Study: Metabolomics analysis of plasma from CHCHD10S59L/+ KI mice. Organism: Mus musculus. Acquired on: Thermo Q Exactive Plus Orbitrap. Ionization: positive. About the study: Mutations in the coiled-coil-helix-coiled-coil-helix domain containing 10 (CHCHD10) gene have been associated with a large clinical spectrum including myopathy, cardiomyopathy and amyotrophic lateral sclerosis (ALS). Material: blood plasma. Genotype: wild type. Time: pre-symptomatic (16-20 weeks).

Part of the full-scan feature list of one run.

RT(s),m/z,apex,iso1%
95,234.186,3.1e5,-
95,319.185,2.7e5,-
95,301.177,7.3e5,-
95,156.041,4.1e5,-
95,213.160,3.2e5,-
95,207.039,2.5e5,-
95,184.097,1.6e6,-
95,326.217,1.5e6,-
95,202.108,1.4e6,-
95,388.134,1.4e6,22
95,387.141,7.8e5,-
95,167.071,7.3e5,-
95,181.061,4.2e5,-
95,186.981,3.6e5,-
95,373.290,3.3e5,-
95,223.155,3.2e5,-
95,289.101,3.0e5,-
95,395.255,3.0e5,-
95,681.999,2.8e5,-
95,136.076,2.6e5,-
95,246.134,2.6e5,-
96,113.964,1.1e6,-
96,128.951,8.3e5,-
96,260.150,7.6e5,-
96,261.124,5.2e5,-
96,188.067,4.9e5,-
96,262.181,4.6e5,-
96,238.144,3.4e5,-
96,111.056,2.7e5,-
96,152.071,2.6e5,-
96,140.996,2.6e5,-
96,337.213,1.3e6,21
96,214.181,4.8e5,-
96,242.100,4.1e5,-
96,387.250,3.0e5,-
96,302.216,2.8e5,-
96,147.121,2.5e5,-
96,129.091,9.8e5,-
96,384.287,7.4e5,-
96,207.102,5.0e5,-
96,288.196,4.0e5,-
96,379.201,3.9e5,-
96,239.140,3.2e5,-
96,181.989,2.5e5,-
96,358.271,4.7e5,-
96,325.222,4.7e5,-
96,344.263,4.3e5,-
96,189.091,3.9e5,-
96,264.121,2.9e5,-
96,253.192,2.6e5,-
96,600.469,2.6e5,-
96,72.938,2.5e5,-
97,372.287,1.5e6,-
97,169.978,1.2e6,-
97,379.222,1.1e6,22
97,224.129,1.0e6,-
97,154.991,6.1e5,-
97,225.113,5.2e5,-
97,130.967,4.4e5,-
97,370.271,3.8e5,-
97,480.371,2.6e5,-
97,83.050,3.8e5,-
97,233.983,2.5e5,-
97,275.009,2.5e5,-
97,267.135,3.5e5,-
97,217.192,3.3e5,-
97,243.171,3.2e5,-
97,222.113,2.9e5,-
97,688.523,2.5e5,-
98,128.107,1.5e6,-
98,373.235,3.6e5,-
98,267.181,3.1e5,-
98,93.071,9.4e5,-
98,312.254,3.8e5,-
98,295.109,3.5e5,-
98,309.191,3.5e5,-
98,270.171,3.3e5,-
98,381.239,3.0e5,-
98,349.249,2.6e5,-
98,127.013,2.5e5,-
98,139.112,5.9e5,-
98,233.186,4.3e5,-
99,454.365,2.0e6,32
99,295.203,1.8e6,-
99,240.160,1.4e6,-
99,283.202,1.3e6,20
99,340.213,1.0e6,-
99,402.298,8.9e5,27
99,125.016,8.3e5,-
99,167.107,7.6e5,-
99,166.123,7.4e5,-
99,374.200,6.6e5,-
99,307.211,6.6e5,-
99,127.112,5.4e5,-
99,174.055,5.3e5,-
99,465.353,4.3e5,-
99,436.282,3.9e5,-
99,527.851,3.0e5,-
99,251.150,2.8e5,-
99,450.298,2.8e5,-
99,386.303,2.1e6,21
99,152.107,1.8e6,11
99,207.058,1.4e6,16
99,226.081,1.2e6,18
99,172.957,9.7e5,-
99,311.198,9.5e5,20
99,255.171,8.6e5,-
99,156.139,8.1e5,-
99,138.128,7.5e5,-
99,383.255,6.5e5,-
99,147.056,3.9e5,-
99,374.303,3.6e5,-
99,179.063,3.4e5,-
99,271.170,3.2e5,-
99,484.376,3.1e5,-
99,504.381,2.9e5,-
99,324.229,5.3e5,-
99,157.134,4.6e5,-
99,492.345,4.0e5,-
99,299.197,3.8e5,-
99,307.203,3.6e5,-
99,140.107,3.2e5,-
99,278.176,3.1e5,-
99,130.066,2.8e5,-
99,428.313,2.8e5,-
99,174.954,2.7e5,-
99,464.350,1.6e6,-
99,321.218,1.4e6,19
99,289.181,9.3e5,-
99,468.381,7.0e5,27
99,210.186,5.4e5,-
99,237.160,5.4e5,-
99,131.930,4.9e5,-
99,269.187,4.5e5,-
99,326.197,3.6e5,-
99,130.159,3.4e5,-
100,227.212,2.1e6,16
100,343.224,1.7e6,20
100,270.218,1.3e6,21
100,247.108,9.8e5,-
100,494.360,8.8e5,29
100,359.255,6.7e5,-
100,482.360,6.5e5,35
100,341.208,4.8e5,-
100,158.060,4.1e5,-
100,281.187,3.7e5,-
100,200.140,3.4e5,-
100,333.149,3.4e5,-
100,198.113,2.9e5,-
100,392.291,2.7e5,-
100,283.166,2.7e5,-
100,199.181,1.1e6,-
100,305.223,1.1e6,-
100,315.229,9.7e5,21
100,192.069,5.1e5,-
100,132.045,3.5e5,-
100,466.366,3.0e5,-
100,209.139,2.9e5,-
100,255.044,2.8e5,-
100,175.087,1.9e6,-
100,225.160,5.1e5,-
100,251.078,1.0e6,-
100,175.076,4.6e5,-
100,353.208,2.9e5,-
100,235.093,2.8e5,-
100,450.334,2.8e5,-
101,211.097,3.7e5,-
101,206.118,2.6e5,-
101,245.077,1.5e6,-
101,215.176,1.4e6,13
101,96.009,3.9e5,-
101,193.086,3.8e5,-
101,287.160,3.6e5,-
101,213.197,3.3e5,-
101,228.124,1.9e6,14
101,210.113,1.7e6,13
101,252.160,6.1e5,-
101,71.050,3.7e5,-
101,133.050,3.1e5,-
101,548.371,2.7e5,-
102,815.579,1.3e6,51
102,124.053,7.2e5,-
102,204.124,5.0e5,-
102,246.134,4.2e5,-
102,240.124,3.8e5,-
102,96.045,2.5e5,-
102,147.085,5.4e5,-
102,291.208,4.2e5,-
102,223.145,3.6e5,-
102,151.006,8.0e5,-
102,80.050,4.2e5,-
102,129.066,3.9e5,-
102,351.192,6.0e5,-
102,136.062,5.3e5,-
102,114.056,4.7e5,-
102,309.182,4.1e5,-
102,440.350,3.3e5,-
102,125.060,3.1e5,-
102,390.195,2.7e5,-
102,120.012,2.6e5,-
